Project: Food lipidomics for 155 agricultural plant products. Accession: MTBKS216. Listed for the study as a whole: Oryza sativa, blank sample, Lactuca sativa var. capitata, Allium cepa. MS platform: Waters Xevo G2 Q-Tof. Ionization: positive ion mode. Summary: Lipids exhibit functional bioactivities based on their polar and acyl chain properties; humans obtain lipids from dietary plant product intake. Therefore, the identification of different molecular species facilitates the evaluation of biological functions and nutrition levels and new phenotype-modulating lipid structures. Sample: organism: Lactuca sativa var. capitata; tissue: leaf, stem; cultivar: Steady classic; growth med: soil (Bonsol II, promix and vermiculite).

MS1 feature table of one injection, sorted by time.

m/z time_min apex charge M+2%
695.4621 9.43 4.6e2 1 -
546.5198 9.43 3.6e2 - -
992.8262 9.44 1.0e3 - -
872.5874 9.44 9.8e2 - -
894.5536 9.44 7.9e2 - -
190.9584 9.44 7.9e2 - -
1006.8867 9.44 6.0e2 - -
664.6779 9.44 4.9e2 - -
646.6672 9.44 4.2e2 - -
712.4990 9.45 9.5e2 - -
930.8598 9.45 6.4e2 - -
716.5227 9.45 6.0e2 - -
697.4918 9.45 5.6e2 - -
782.5620 9.45 4.3e2 - -
395.3656 9.45 5.2e2 - -
129.1031 9.45 3.5e2 - -
932.8753 9.45 3.2e2 - -
873.5907 9.46 3.8e2 - -
673.4755 9.46 3.0e2 - -
690.5055 9.46 1.5e3 - -
147.9314 9.46 1.2e3 - -
688.4901 9.46 7.4e2 - -
128.1078 9.46 4.3e2 - -
139.1190 9.46 3.2e2 - -
712.4876 9.46 8.0e2 - -
1006.9003 9.46 7.9e2 - -
537.4463 9.46 4.4e2 - -
646.6524 9.46 3.8e2 - -
930.8502 9.47 1.3e3 - -
536.4272 9.47 9.7e2 - -
846.8062 9.48 6.2e2 - -
909.6410 9.48 6.0e2 - -
279.1548 9.48 5.0e2 - -
756.5446 9.48 5.0e2 - -
893.5529 9.48 4.6e2 - -
993.8562 9.48 4.1e2 - -
696.6611 9.48 3.2e2 - -
820.7755 9.48 7.7e2 - -
562.5373 9.48 6.1e2 - -
784.5731 9.48 3.8e2 - -
871.5791 9.49 1.2e3 - -
547.5092 9.49 5.3e2 - -
299.2726 9.49 4.4e2 - -
563.5396 9.49 4.3e2 - -
327.2991 9.49 3.9e2 - -
285.2559 9.49 3.6e2 - -
536.4501 9.50 6.7e2 - -
563.5468 9.50 3.8e2 - -
871.8186 9.50 5.0e2 1 -
889.8065 9.50 4.1e2 - -
823.7325 9.51 1.0e3 - -
871.8387 9.51 3.3e2 - -
691.4990 9.51 5.4e2 - -
908.6363 9.51 4.8e2 - -
832.7847 9.51 3.4e2 - -
820.7905 9.51 6.6e2 - -
893.5713 9.51 3.6e2 - -
968.8713 9.51 3.6e2 - -
199.1680 9.51 3.5e2 - -
536.4362 9.52 1.0e3 - -
907.6493 9.52 8.1e2 - -
563.5317 9.52 3.1e2 - -
149.0219 9.52 1.1e3 - -
909.6492 9.52 1.1e3 1 16
894.5600 9.52 5.1e2 - -
279.1601 9.52 4.0e2 - -
696.4663 9.52 3.8e2 - -
907.5111 9.52 3.1e2 - -
844.7915 9.52 3.0e2 - -
691.5177 9.53 3.5e2 - -
931.8743 9.53 3.3e2 - -
149.9342 9.53 6.2e2 - -
862.8190 9.53 3.3e2 - -
871.5641 9.54 1.2e3 - -
872.5787 9.54 9.9e2 - -
846.8094 9.54 5.6e2 - -
844.8068 9.54 4.8e2 - -
808.8035 9.54 4.5e2 - -
562.5475 9.54 4.3e2 - -
397.3897 9.54 3.5e2 - -
720.4723 9.54 3.2e2 - -
759.5824 9.55 3.4e2 1 -
711.4835 9.55 3.4e2 - -
907.5291 9.55 3.2e2 1 -
190.9586 9.55 8.4e2 - -
547.5109 9.55 6.9e2 - -
697.4728 9.55 4.9e2 - -
171.1508 9.55 4.3e2 - -
716.5180 9.55 4.0e2 - -
149.9297 9.56 1.3e3 - -
188.9590 9.56 1.0e3 - -
170.1287 9.56 9.0e2 - -
892.5424 9.56 4.7e2 - -
713.4958 9.56 3.7e2 - -
149.0236 9.57 7.8e2 - -
1021.9065 9.57 3.1e2 - -
537.4400 9.57 6.6e2 - -
957.8766 9.58 9.6e2 - -
882.8345 9.58 4.5e2 - -
982.8802 9.58 4.3e2 - -
830.8238 9.58 3.8e2 - -
547.5281 9.58 5.2e2 - -
715.5220 9.58 4.7e2 - -
167.0383 9.58 4.2e2 - -
125.1069 9.59 3.8e2 - -
169.1328 9.59 7.3e2 - -
893.5365 9.59 6.1e2 - -
691.5148 9.59 5.1e2 1 -
784.5828 9.59 7.5e2 - -
717.4343 9.59 4.8e2 - -
241.2060 9.59 3.7e2 - -
710.4757 9.59 3.2e2 - -
872.5718 9.60 7.4e2 - -
997.9214 9.60 3.6e2 - -
697.4873 9.60 3.5e2 - -
139.1224 9.60 3.2e2 - -
1006.8981 9.61 1.6e3 1 -
183.1498 9.61 1.1e3 - -
149.0275 9.61 5.7e2 - -
713.4853 9.61 5.3e2 - -
873.5948 9.61 3.4e2 - -
780.5490 9.61 3.0e2 - -
715.5091 9.62 3.6e2 - -
882.8519 9.62 8.6e2 - -
688.5037 9.62 3.8e2 - -
858.8056 9.62 9.4e2 - -
188.9570 9.62 8.5e2 - -
729.9670 9.62 5.0e2 - -
696.6700 9.62 4.0e2 - -
1047.9262 9.62 3.9e2 - -
190.9584 9.63 1.0e3 - -
758.5673 9.63 7.1e2 - -
170.1310 9.63 6.8e2 - -
897.8401 9.63 4.7e2 - -
758.5526 9.63 4.6e2 - -
859.8319 9.63 3.2e2 - -
782.5718 9.64 6.2e2 - -
129.1016 9.64 3.6e2 - -
909.5266 9.64 3.2e2 - -
715.5015 9.64 8.8e2 - -
688.4697 9.64 4.6e2 - -
673.4638 9.64 3.5e2 - -
716.5287 9.64 3.0e2 - -
1048.9331 9.65 5.4e2 - -
167.0303 9.65 5.3e2 - -
894.5414 9.65 4.2e2 1 -
729.9889 9.65 3.6e2 - -
167.0349 9.65 3.1e2 - -
712.4834 9.66 1.1e3 - -
858.7779 9.66 4.7e2 - -
730.4765 9.66 4.5e2 - -
688.7004 9.66 4.1e2 - -
1023.8974 9.66 1.3e3 - -
782.5576 9.66 6.5e2 - -
882.8284 9.67 1.1e3 1 -
691.5033 9.67 6.7e2 - -
429.3700 9.67 3.4e2 - -
1137.9337 9.68 3.6e2 - -
1091.9165 9.68 3.5e2 - -
907.5378 9.68 3.2e2 - -
149.0218 9.69 8.5e2 - -
872.5863 9.69 5.8e2 - -
171.1468 9.69 3.4e2 - -
1025.8301 9.70 6.5e2 - -
747.6139 9.71 1.6e3 1 -
748.6110 9.71 1.1e3 - -
780.5729 9.71 6.1e2 - -
1024.8916 9.71 4.9e2 - -
1109.7544 9.72 1.0e3 1 -
1048.8994 9.72 9.9e2 1 -
712.4961 9.72 8.5e2 - -
1111.7552 9.72 1.3e3 1 14
982.8658 9.72 4.1e2 - -
1138.0007 9.72 4.1e2 - -
1065.9341 9.72 3.6e2 - -
695.4535 9.74 5.1e2 - -
713.5028 9.74 4.5e2 - -
1026.8269 9.74 4.2e2 - -
715.5166 9.74 4.2e2 - -
149.0262 9.74 3.5e2 - -
697.4752 9.74 3.5e2 - -
1047.9055 9.75 7.1e2 1 -
149.9314 9.75 5.4e2 - -
1046.8873 9.75 5.3e2 - -
1137.9708 9.75 4.1e2 - -
1136.9839 9.75 3.7e2 - -
982.8825 9.77 6.1e2 1 -
871.5971 9.77 5.5e2 - -
1063.9290 9.78 6.0e2 1 -
894.5644 9.80 6.9e2 - -
982.8557 9.80 5.8e2 - -
392.2897 9.80 5.4e2 - -
170.1296 9.81 1.1e3 - -
688.4947 9.81 7.1e2 - -
1105.8681 9.81 5.3e2 - -
688.4853 9.81 6.5e2 - -
188.9600 9.82 9.6e2 - -
169.1341 9.82 8.5e2 - -
1061.9155 9.82 6.0e2 - -
667.7028 9.82 6.0e2 - -
537.4357 9.82 3.2e2 - -
535.4300 9.82 3.2e2 - -
806.8034 9.83 1.1e3 - -
691.5120 9.83 5.6e2 1 -
892.5533 9.83 4.1e2 - -
689.4931 9.83 3.3e2 - -
129.1024 9.83 3.0e2 - -
666.7155 9.83 9.0e2 - -
713.4874 9.83 5.1e2 - -
834.8226 9.83 3.1e2 - -
667.7130 9.84 7.8e2 - -
251.1270 9.84 6.3e2 - -
1427.9748 9.84 3.0e2 - -
714.4963 9.85 1.3e3 - -
190.9540 9.85 8.6e2 - -
832.8122 9.85 7.3e2 - -
807.7931 9.85 6.5e2 - -
808.8205 9.85 7.9e2 1 -
710.4670 9.85 4.1e2 - -
575.4955 9.85 3.7e2 - -
688.5006 9.86 8.0e2 - -
537.4425 9.86 4.5e2 - -
849.8485 9.86 3.4e2 - -
169.1235 9.86 5.0e2 - -
714.4778 9.87 6.3e2 - -
1488.0008 9.87 5.1e2 - -
932.8527 9.87 3.4e2 - -
714.5089 9.87 1.2e3 1 42
279.1581 9.87 3.1e2 - -
872.5798 9.88 8.4e2 - -
958.8789 9.88 5.0e2 - -
806.8017 9.88 4.7e2 - -
833.8179 9.88 3.6e2 - -
1020.8893 9.88 1.0e3 - -
932.8703 9.88 6.2e2 - -
188.9586 9.89 8.5e2 - -
847.8142 9.89 3.8e2 - -
427.3777 9.89 3.8e2 - -
716.5302 9.89 3.6e2 - -
151.1235 9.89 3.3e2 - -
894.5391 9.89 3.1e2 - -
714.5205 9.90 9.1e2 - -
712.5008 9.90 8.8e2 - -
1021.8659 9.90 5.4e2 - -
191.0721 9.90 3.4e2 - -
933.8617 9.90 7.2e2 1 -
171.1470 9.90 3.7e2 - -
575.4998 9.90 3.3e2 - -
129.1052 9.90 3.2e2 - -
537.4407 9.91 3.6e2 - -
782.5699 9.91 3.2e2 - -
871.5756 9.91 1.4e3 - -
1020.8683 9.91 8.3e2 - -
894.5520 9.91 4.0e2 - -
691.5055 9.91 5.1e2 - -
129.1008 9.91 4.2e2 - -
873.5781 9.91 4.1e2 - -
719.4791 9.91 3.6e2 - -
714.4975 9.92 1.1e3 - -
784.5724 9.92 4.7e2 - -
958.8797 9.92 5.2e2 1 -
713.5047 9.92 5.0e2 - -
716.5181 9.92 4.0e2 - -
899.8496 9.92 3.4e2 - -
688.5024 9.93 9.0e2 1 -
949.6670 9.93 3.6e2 - -
279.1587 9.93 3.3e2 - -
171.1508 9.94 4.4e2 - -
536.4205 9.94 3.6e2 - -
170.1270 9.94 8.9e2 - -
900.8369 9.94 4.8e2 1 -
170.1307 9.95 8.2e2 - -
695.4675 9.95 5.9e2 - -
860.7993 9.95 5.4e2 - -
118.0853 9.95 4.6e2 - -
688.4670 9.95 5.3e2 1 -
899.8321 9.95 4.5e2 - -
1021.8867 9.95 4.1e2 - -
947.6809 9.95 3.4e2 - -
183.1472 9.95 3.8e2 - -
959.8880 9.96 6.4e2 1 -
717.5134 9.96 3.7e2 - -
167.0390 9.96 3.1e2 - -
872.5768 9.96 9.2e2 - -
697.4891 9.96 5.8e2 - -
716.5268 9.96 4.4e2 - -
715.5044 9.97 8.8e2 - -
397.3837 9.97 4.4e2 - -
139.1210 9.98 5.8e2 - -
167.0329 9.98 4.8e2 - -
893.5372 9.98 6.4e2 1 -
170.1362 9.98 3.6e2 - -
338.3386 9.99 3.5e2 - -
715.5175 9.99 6.2e2 - -
760.5921 9.99 4.2e2 - -
537.4406 9.99 4.0e2 - -
847.8084 9.99 3.2e2 - -
391.2818 10.00 1.3e3 - -
884.8590 10.00 6.1e2 - -
884.8299 10.00 5.1e2 - -
129.1015 10.00 3.5e2 - -
958.8992 10.00 4.5e2 - -
392.2905 10.01 6.0e2 - -
895.5470 10.01 3.6e2 - -
171.1495 10.01 3.1e2 - -
149.9308 10.01 9.8e2 - -
858.8399 10.01 8.0e2 1 -
758.5809 10.01 3.7e2 - -
545.5146 10.01 3.6e2 - -
884.8470 10.01 5.3e2 - -
537.4287 10.02 3.8e2 - -
691.7135 10.02 3.6e2 - -
719.4702 10.02 3.2e2 - -
575.5079 10.03 6.0e2 - -
149.0149 10.03 5.1e2 - -
690.6920 10.04 6.3e2 - -
409.3888 10.04 4.8e2 - -
688.5067 10.04 4.7e2 - -
188.9491 10.04 3.6e2 - -
872.5933 10.05 1.0e3 - -
151.1216 10.05 4.2e2 - -
1147.8475 10.05 4.0e2 - -
207.1591 10.05 3.3e2 - -
167.0315 10.05 4.4e2 - -
129.1016 10.05 4.3e2 - -
190.9592 10.05 7.2e2 - -
873.5718 10.05 5.1e2 - -
872.5553 10.05 4.6e2 - -
695.4551 10.05 4.3e2 - -
758.5765 10.06 3.8e2 - -
873.5981 10.06 3.3e2 - -
129.1065 10.06 3.0e2 - -
714.4966 10.06 1.2e3 - -
170.1266 10.06 8.9e2 - -
712.4876 10.06 8.6e2 - -
780.5487 10.06 4.0e2 - -
1150.8833 10.06 3.7e2 - -
744.5141 10.06 3.2e2 - -
241.2098 10.07 5.5e2 - -
1149.8873 10.08 9.2e2 - -
169.1340 10.08 7.0e2 - -
893.5335 10.08 6.0e2 - -
1147.8726 10.08 5.2e2 - -
392.2850 10.08 3.5e2 - -
910.8454 10.08 3.4e2 - -
1149.8674 10.08 5.6e2 - -
756.5441 10.08 5.2e2 - -
338.3418 10.08 3.4e2 - -
125.1074 10.08 3.0e2 - -
1060.0068 10.08 1.5e3 1 23
691.5129 10.08 5.8e2 - -
757.5445 10.08 4.9e2 - -
279.1554 10.08 3.8e2 - -
536.4448 10.09 4.6e2 - -
782.5719 10.09 4.6e2 - -
537.4461 10.09 3.9e2 - -
872.5940 10.09 3.8e2 - -
1034.9330 10.09 3.8e2 - -
893.5412 10.09 5.2e2 1 -
695.4662 10.10 5.3e2 - -
690.5048 10.10 1.2e3 - -
984.8910 10.10 7.6e2 1 -
871.5903 10.10 7.0e2 - -
170.1290 10.11 9.5e2 - -
171.1473 10.11 3.5e2 - -
151.1201 10.11 3.2e2 - -
129.1018 10.11 4.6e2 - -
717.4491 10.11 3.5e2 - -
892.5326 10.11 3.3e2 - -
111.0912 10.12 3.5e2 - -
139.1202 10.12 3.1e2 - -
147.9314 10.12 9.8e2 - -
690.5096 10.12 9.7e2 - -
884.8446 10.12 9.3e2 1 -
169.1306 10.13 4.0e2 - -
689.4848 10.13 3.9e2 - -
715.5059 10.14 1.1e3 1 -
536.4413 10.14 7.8e2 1 -
712.4885 10.14 5.6e2 - -
125.1081 10.14 3.8e2 - -
1148.8750 10.14 3.1e2 - -
873.5776 10.14 3.5e2 - -
695.4691 10.15 6.3e2 - -
188.9639 10.15 4.3e2 - -
149.0267 10.15 8.5e2 - -
536.4279 10.16 7.9e2 - -
886.8388 10.16 5.9e2 - -
1058.9955 10.16 3.7e2 - -
217.1093 10.16 3.6e2 - -
169.1354 10.17 5.6e2 - -
758.5608 10.17 4.3e2 - -
717.5161 10.17 3.7e2 - -
207.1599 10.17 3.6e2 - -
717.4535 10.17 3.3e2 - -
279.1590 10.17 4.3e2 - -
188.9558 10.18 6.8e2 - -
688.4700 10.18 5.9e2 - -
782.5789 10.18 3.9e2 - -
171.1380 10.19 7.4e2 - -
908.8642 10.19 4.0e2 - -
